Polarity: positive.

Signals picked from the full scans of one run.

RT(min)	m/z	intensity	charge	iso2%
1.55	263.962	3.0e1	-	-
1.56	229.153	4.9e1	-	-
1.56	113.962	1.8e1	-	-
1.56	544.081	1.5e1	-	-
1.57	141.957	3.2e1	-	-
1.58	348.072	3.8e1	-	-
1.60	130.050	5.8e1	-	-
1.60	139.004	4.0e1	-	-
1.62	143.027	1.5e1	-	-
1.63	256.129	4.2e1	-	-
1.63	153.043	1.5e1	-	-
1.64	228.967	3.9e1	-	-
1.65	128.952	1.9e1	-	-
1.65	275.990	1.6e1	-	-
1.65	169.017	1.5e1	-	-
1.66	148.060	2.4e1	-	-
1.66	127.036	1.6e1	-	-
1.67	381.080	5.4e1	-	-
1.67	147.047	1.6e1	-	-
1.68	130.963	2.0e1	-	-
1.69	158.965	2.9e1	-	-
1.73	128.953	2.5e1	-	-
1.75	130.969	1.9e1	-	-
1.75	275.997	1.7e1	-	-
1.76	141.961	5.5e1	-	-
1.77	182.081	5.6e1	-	-
1.78	141.958	4.6e1	-	-
1.78	130.966	2.7e1	-	-
1.79	121.066	3.2e1	-	-
1.80	124.049	3.2e1	-	-
1.81	538.121	4.4e1	-	-
1.81	158.960	3.6e1	-	-
1.81	290.570	2.1e1	-	-
1.81	556.133	1.5e1	-	-
1.82	696.086	4.2e1	1	-
1.82	114.057	1.6e1	-	-
1.82	102.092	1.5e1	-	-
1.83	323.589	1.6e1	-	-
1.84	128.953	2.0e1	-	-
1.84	139.013	1.7e1	-	-
1.86	283.129	1.5e1	-	-
1.86	275.024	1.4e1	-	-
1.87	205.117	2.8e1	-	-
1.88	119.048	5.3e1	-	-
1.88	538.131	3.8e1	-	-
1.88	189.956	3.5e1	-	-
1.88	524.196	3.2e1	-	-
1.89	355.077	6.7e1	-	-
1.89	269.160	6.5e1	-	-
1.89	241.154	6.0e1	-	-
1.89	219.133	4.8e1	-	-
1.89	152.058	6.9e1	-	-
1.89	289.972	5.5e1	-	-
1.89	298.564	2.9e1	-	-
1.91	247.128	3.5e1	-	-
1.91	113.963	3.4e1	-	-
1.91	142.049	1.5e1	-	-
1.92	170.047	4.6e1	-	-
1.92	233.151	2.9e1	-	-
1.92	128.956	2.1e1	-	-
1.93	189.122	3.9e1	-	-
1.95	169.012	2.8e1	-	-
1.96	260.164	4.7e1	-	-
1.97	133.106	4.7e1	-	-
1.97	121.066	2.3e1	-	-
1.98	229.151	4.5e1	-	-
2.00	219.133	4.9e1	-	-
2.00	141.959	4.5e1	-	-
2.01	233.149	3.9e1	-	-
2.02	193.132	1.4e1	-	-
2.04	258.146	3.5e1	-	-
2.04	116.071	3.4e1	-	-
2.05	133.105	7.3e1	-	-
2.06	128.950	2.6e1	-	-
2.06	186.075	2.0e1	-	-
2.06	348.062	1.9e1	-	-
2.09	239.103	2.5e1	-	-
2.09	143.118	1.7e1	-	-
2.10	221.096	1.8e1	-	-
2.11	171.025	2.2e1	-	-
2.11	153.015	1.5e1	-	-
2.12	184.059	4.1e1	-	-
2.13	241.156	2.5e1	-	-
2.16	422.110	3.0e1	-	-
2.16	478.109	5.2e1	-	-
2.16	123.047	1.9e1	-	-
2.17	113.962	3.8e1	-	-
2.18	102.092	2.0e1	-	-
2.19	568.129	5.2e1	-	-
2.19	464.083	2.1e1	-	-
2.20	568.137	4.3e1	-	-
2.20	128.952	3.2e1	-	-
2.21	141.959	5.4e1	-	-
2.23	269.113	4.7e1	-	-
2.27	323.073	1.4e1	-	-
2.27	177.102	1.4e1	-	-
2.27	160.076	5.7e1	-	-
2.27	182.085	1.6e1	-	-
2.29	130.964	3.8e1	-	-
2.29	253.121	1.9e1	-	-
2.30	538.123	7.3e1	-	-
2.31	181.063	1.8e1	-	-
2.33	189.124	6.7e1	-	-
2.33	286.134	3.1e1	-	-
2.33	155.001	1.4e1	-	-
2.37	314.183	3.1e1	-	-
2.37	297.106	1.9e1	-	-
2.38	179.049	5.2e1	-	-
2.38	111.021	2.0e1	-	-
2.39	128.952	3.2e1	-	-
2.40	162.021	1.9e1	-	-
2.41	305.119	2.9e1	-	-
2.42	121.086	1.7e1	-	-
2.43	321.099	3.7e1	-	-
2.43	111.017	1.4e1	-	-
2.44	113.964	5.3e1	-	-
2.44	186.960	2.6e1	-	-
2.44	260.196	1.5e1	-	-
2.44	120.077	1.6e1	-	-
2.45	138.056	2.2e1	-	-
2.48	434.156	3.4e1	-	-
2.49	111.025	1.8e1	-	-
2.49	116.070	4.1e1	-	-
2.50	286.176	4.0e1	-	-
2.51	219.965	3.8e1	-	-
2.54	102.090	1.3e1	-	-
2.55	149.061	5.0e1	-	-
2.55	103.054	3.9e1	-	-
2.55	107.048	3.1e1	-	-
2.55	223.957	1.4e1	-	-
2.58	137.060	5.6e1	-	-
2.58	348.176	2.7e1	-	-
2.59	379.156	2.7e1	-	-
2.60	434.159	7.3e1	-	-
2.60	311.122	5.7e1	-	-
2.60	338.103	4.1e1	-	-
2.60	435.150	1.4e1	-	-
2.60	286.166	1.4e1	-	-
2.61	368.099	6.9e1	-	-
2.64	318.190	2.2e1	-	-
2.64	102.093	1.3e1	-	-
2.65	203.137	6.6e1	-	-
2.65	274.174	2.0e1	-	-
2.66	217.109	2.2e1	-	-
2.66	382.176	3.9e1	-	-
2.66	111.018	2.0e1	-	-
2.69	158.961	6.7e1	-	-
2.71	186.956	2.1e1	-	-
2.72	173.130	3.2e1	-	-
2.74	279.132	6.0e1	-	-
2.74	281.149	5.0e1	-	-
2.75	331.193	2.0e1	-	-
2.77	516.234	2.8e1	-	-
2.77	159.032	3.7e1	-	-
2.77	405.162	3.1e1	-	-
2.77	158.081	2.0e1	-	-
2.78	113.965	5.5e1	-	-
2.78	141.960	5.1e1	-	-
2.78	260.160	4.9e1	-	-
2.78	243.141	3.4e1	-	-
2.78	274.178	2.8e1	-	-
2.78	242.152	2.5e1	-	-
2.79	120.080	1.6e1	-	-
2.79	114.972	1.5e1	-	-
2.83	112.957	1.3e1	-	-
2.84	259.041	4.3e1	-	-
2.84	159.028	3.7e1	-	-
2.85	231.971	1.4e1	-	-
2.86	132.100	3.7e1	-	-
2.87	189.126	3.8e1	-	-
2.88	816.407	1.4e1	-	-
2.91	130.964	3.2e1	-	-
2.92	186.954	2.4e1	-	-
2.93	243.131	5.4e1	-	-
2.93	135.099	3.6e1	-	-
2.93	229.155	3.3e1	-	-
2.93	158.002	1.7e1	-	-
2.93	350.067	3.7e1	-	-
2.93	247.128	3.0e1	-	-
2.94	335.108	3.7e1	-	-
2.95	359.229	2.8e1	-	-
2.97	128.954	4.1e1	-	-
2.97	116.071	1.4e1	-	-
3.00	130.966	3.9e1	-	-
3.01	111.021	2.0e1	-	-
3.02	499.108	2.6e1	-	-
3.03	141.958	4.6e1	-	-
3.04	217.069	2.1e1	-	-
3.05	102.089	1.3e1	-	-
3.05	314.095	1.3e1	-	-
3.09	253.118	5.9e1	-	-
3.09	116.069	1.7e1	-	-
3.10	236.151	2.6e1	-	-
3.10	111.017	2.1e1	-	-
3.10	102.091	1.6e1	-	-
3.11	295.163	1.6e1	-	-
3.12	757.180	4.5e1	-	-
3.14	348.186	1.4e1	-	-
3.14	102.087	1.3e1	-	-
3.15	111.021	2.3e1	-	-
